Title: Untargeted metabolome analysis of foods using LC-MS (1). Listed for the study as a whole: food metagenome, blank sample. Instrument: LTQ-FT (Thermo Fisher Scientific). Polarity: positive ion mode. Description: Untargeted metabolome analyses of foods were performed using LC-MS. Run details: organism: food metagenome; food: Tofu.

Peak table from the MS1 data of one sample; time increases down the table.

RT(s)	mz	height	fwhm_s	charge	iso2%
3781	690.552	5.2e4	11	-	-
3781	613.826	5.0e4	15	-	-
3781	552.442	2.8e4	13	-	-
3783	331.100	5.3e4	24	1	-
3783	789.199	4.1e4	17	-	-
3783	813.406	3.9e4	26	-	-
3783	552.448	3.7e4	17	-	-
3783	1120.603	3.4e4	19	-	-
3783	424.962	2.7e4	24	-	-
3783	1122.353	2.6e4	19	-	-
3783	394.609	2.5e4	22	-	-
3783	460.377	2.4e4	17	-	-
3785	1284.121	9.9e4	24	2	-
3785	1194.579	7.2e4	19	2	-
3785	1115.549	7.0e4	19	2	-
3785	843.093	6.5e4	19	-	-
3785	690.561	6.1e4	13	-	-
3785	614.739	5.7e4	21	-	-
3785	613.835	5.4e4	15	-	-
3785	562.950	5.1e4	21	-	-
3785	750.201	4.9e4	24	-	-
3785	1275.452	4.9e4	24	1	-
3785	945.461	4.3e4	24	1	17
3785	562.070	4.2e4	21	-	-
3785	1051.332	4.0e4	19	2	-
3785	560.318	3.9e4	19	-	-
3785	747.083	3.8e4	21	-	-
3785	748.639	3.6e4	21	-	-
3785	561.193	3.6e4	21	-	-
3785	610.562	3.5e4	21	-	-
3785	516.970	3.2e4	24	-	-
3785	675.748	3.0e4	21	-	-
3785	1124.107	2.9e4	21	-	-
3785	674.480	2.8e4	19	-	-
3785	847.066	2.6e4	21	-	-
3785	839.157	2.6e4	22	-	-
3785	673.217	2.6e4	19	-	-
3785	846.069	2.6e4	19	-	-
3785	1127.633	2.5e4	24	-	-
3785	795.454	2.4e4	19	1	-
